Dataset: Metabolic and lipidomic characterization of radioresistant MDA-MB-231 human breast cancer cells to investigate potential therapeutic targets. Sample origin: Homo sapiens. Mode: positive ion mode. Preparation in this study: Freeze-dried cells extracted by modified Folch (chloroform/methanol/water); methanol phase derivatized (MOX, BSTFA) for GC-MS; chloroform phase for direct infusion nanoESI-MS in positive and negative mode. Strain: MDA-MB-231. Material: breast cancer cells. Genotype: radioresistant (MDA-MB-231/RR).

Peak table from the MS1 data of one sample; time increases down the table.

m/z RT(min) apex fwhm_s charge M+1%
591.8 0.40 2.1e4 2 - -
1040.5 0.40 2.1e4 4 - -
639.1 0.40 2.0e4 7 - -
631.2 0.40 1.9e4 3 - -
785.0 0.41 2.9e4 2 - -
1036.4 0.41 2.5e4 7 - -
685.1 0.41 2.4e4 3 - -
575.6 0.41 2.4e4 11 - -
1015.4 0.41 2.1e4 8 - -
825.6 0.41 2.9e4 15 1 75
1168.4 0.41 2.5e4 6 - -
791.0 0.41 2.3e4 4 - -
719.5 0.41 2.0e4 9 - -
671.0 0.41 1.9e4 4 - -
612.3 0.41 2.9e4 4 - -
718.4 0.41 2.5e4 8 - -
641.4 0.41 2.4e4 4 - -
671.3 0.41 2.2e4 1 - -
794.4 0.41 2.1e4 11 - -
842.8 0.41 1.9e4 2 - -
1032.3 0.41 1.9e4 1 - -
609.8 0.41 3.7e4 4 - -
720.6 0.41 3.6e4 1 - -
809.2 0.41 2.9e4 3 - -
576.9 0.41 2.9e4 5 - -
833.2 0.41 2.7e4 3 - -
747.4 0.41 2.4e4 3 - -
757.6 0.41 2.3e4 1 - -
611.6 0.41 3.2e4 2 - -
626.9 0.41 3.0e4 9 - -
625.1 0.41 2.9e4 3 - -
825.9 0.41 2.3e4 7 - -
797.4 0.42 2.8e4 5 - -
576.0 0.42 2.6e4 8 - -
1037.5 0.42 2.6e4 7 - -
986.5 0.42 2.6e4 5 1 74
808.7 0.42 2.3e4 1 - -
1013.9 0.42 3.0e4 2 - -
686.7 0.42 2.6e4 2 - -
748.3 0.42 2.1e4 5 - -
827.4 0.42 1.9e4 2 - -
1038.0 0.42 1.9e4 6 - -
579.5 0.42 2.9e4 8 - -
622.7 0.42 2.2e4 2 - -
1019.1 0.42 2.1e4 2 - -
945.0 0.42 1.9e4 2 - -
563.1 0.43 3.5e4 3 - -
774.8 0.43 2.7e4 2 - -
1035.1 0.43 2.7e4 15 - -
822.7 0.43 2.6e4 11 - -
798.7 0.43 2.5e4 5 - -
642.6 0.43 2.2e4 1 - -
1168.1 0.43 2.1e4 2 - -
776.7 0.43 2.1e4 13 - -
843.1 0.43 1.9e4 2 - -
606.5 0.43 1.8e4 1 - -
814.7 0.43 3.5e4 4 1 67
789.7 0.43 3.2e4 7 - -
1033.1 0.43 2.4e4 6 1 76
806.5 0.43 2.0e4 8 - -
748.5 0.43 2.0e4 4 - -
840.7 0.43 2.0e4 1 - -
576.6 0.43 3.5e4 9 - -
734.3 0.43 2.6e4 1 1 57
627.8 0.43 1.9e4 7 - -
611.9 0.43 3.5e4 9 - -
759.3 0.43 3.4e4 7 - -
720.5 0.43 3.0e4 2 1 52
811.5 0.43 2.5e4 8 - -
613.2 0.43 2.3e4 2 - -
810.7 0.43 2.3e4 1 - -
795.3 0.43 2.1e4 4 - -
842.1 0.43 2.0e4 1 - -
833.1 0.43 2.9e4 17 - -
609.6 0.43 2.8e4 1 - -
1034.5 0.43 2.6e4 11 - -
810.5 0.43 2.4e4 11 - -
835.8 0.43 1.9e4 7 - -
578.4 0.44 3.5e4 11 - -
815.4 0.44 3.2e4 7 - -
730.4 0.44 2.1e4 5 - -
1070.2 0.44 2.0e4 2 - -
613.9 0.44 1.9e4 7 - -
758.7 0.44 3.8e4 25 - -
804.7 0.44 3.5e4 3 1 65
615.1 0.44 3.2e4 5 - -
612.2 0.44 2.9e4 4 - -
610.4 0.44 2.9e4 2 - -
775.0 0.44 2.8e4 2 - -
563.2 0.44 2.6e4 3 - -
628.1 0.44 2.5e4 1 - -
606.5 0.44 2.3e4 6 - -
584.3 0.44 2.2e4 5 - -
622.4 0.44 2.0e4 4 - -
707.6 0.44 1.9e4 2 - -
790.2 0.44 2.5e4 4 - -
812.1 0.44 2.0e4 4 - -
811.9 0.44 2.0e4 2 - -
823.7 0.44 1.9e4 1 - -
1041.3 0.44 1.9e4 2 - -
608.3 0.44 3.9e4 11 - -
784.6 0.44 3.6e4 5 - -
1014.7 0.44 2.7e4 2 - -
828.6 0.44 2.5e4 3 - -
985.7 0.44 2.2e4 5 - -
959.9 0.44 2.0e4 1 1 65
504.5 0.44 1.9e4 4 - -
835.4 0.44 1.9e4 6 - -
532.2 0.44 3.4e4 11 - -
816.5 0.44 3.3e4 7 - -
895.7 0.44 3.2e4 3 1 67
895.3 0.44 3.1e4 4 - -
746.5 0.44 3.0e4 9 - -
985.3 0.44 2.9e4 7 - -
531.9 0.44 2.6e4 3 - -
768.4 0.44 2.5e4 5 - -
1037.5 0.44 2.4e4 9 - -
826.7 0.44 2.1e4 1 - -
575.4 0.44 2.0e4 1 - -
1056.7 0.44 1.9e4 2 - -
808.7 0.45 3.4e4 1 1 66
687.2 0.45 2.8e4 3 1 40
591.0 0.45 2.4e4 2 - -
564.2 0.45 2.3e4 11 - -
706.4 0.45 2.0e4 8 - -
997.5 0.45 1.9e4 1 - -
789.5 0.45 3.3e4 1 - -
831.9 0.45 2.4e4 6 - -
810.2 0.45 2.0e4 5 - -
829.2 0.45 1.9e4 4 - -
1015.5 0.45 1.9e4 1 1 71
640.3 0.45 2.3e4 10 - -
828.1 0.45 2.2e4 9 - -
984.8 0.45 1.9e4 1 - -
896.1 0.45 3.8e4 4 - -
579.1 0.45 3.6e4 4 - -
563.0 0.45 3.0e4 5 - -
625.3 0.45 2.6e4 2 - -
762.9 0.45 2.5e4 2 - -
911.2 0.45 1.9e4 1 - -
799.8 0.45 3.5e4 6 - -
703.4 0.45 3.1e4 3 - -
1033.0 0.46 2.4e4 8 - -
685.7 0.46 2.1e4 2 - -
747.6 0.46 2.0e4 4 - -
598.9 0.46 1.9e4 4 - -
1169.3 0.46 2.5e4 10 1 56
1043.6 0.46 2.2e4 1 1 67
1014.3 0.46 3.7e4 5 - -
532.2 0.46 3.3e4 11 - -
733.6 0.46 2.9e4 3 - -
577.9 0.46 2.8e4 1 - -
622.8 0.46 2.8e4 7 - -
733.9 0.46 2.1e4 3 - -
811.0 0.46 1.9e4 3 - -
818.1 0.46 3.4e4 2 - -
1008.7 0.46 2.6e4 1 - -
1036.5 0.46 2.3e4 2 1 73
830.4 0.46 2.2e4 9 - -
791.1 0.46 2.0e4 2 - -
580.2 0.46 1.8e4 1 - -
1036.3 0.46 3.5e4 4 - -
576.9 0.46 3.2e4 3 - -
784.8 0.46 3.1e4 7 - -
704.5 0.46 2.6e4 2 - -
746.2 0.46 2.6e4 3 - -
824.5 0.46 2.5e4 20 - -
824.8 0.46 2.4e4 8 - -
686.2 0.46 2.3e4 12 - -
630.0 0.46 2.0e4 3 - -
1008.4 0.46 2.0e4 1 - -
631.0 0.46 1.9e4 1 - -
643.1 0.46 1.9e4 10 - -
1042.7 0.46 1.9e4 1 - -
734.5 0.47 2.8e4 7 - -
687.3 0.47 2.4e4 5 - -
597.9 0.47 2.2e4 12 - -
1034.4 0.47 2.1e4 3 - -
793.1 0.47 1.9e4 2 - -
611.3 0.47 3.9e4 2 - -
579.7 0.47 2.7e4 2 - -
719.5 0.47 2.1e4 6 - -
984.7 0.47 2.1e4 8 - -
826.4 0.47 2.7e4 2 - -
774.5 0.47 2.5e4 9 - -
684.9 0.47 2.5e4 4 - -
596.7 0.47 1.9e4 6 - -
759.9 0.47 3.2e4 5 - -
762.5 0.47 2.9e4 11 - -
810.5 0.47 2.4e4 9 - -
898.6 0.47 2.2e4 1 - -
959.6 0.47 1.9e4 1 - -
586.3 0.47 3.9e4 4 - -
1010.0 0.47 3.2e4 1 - -
613.0 0.47 3.0e4 10 - -
1039.2 0.47 2.5e4 6 - -
780.5 0.47 2.2e4 2 - -
944.1 0.47 2.1e4 4 1 72
831.4 0.47 2.1e4 4 - -
480.6 0.47 2.1e4 4 - -
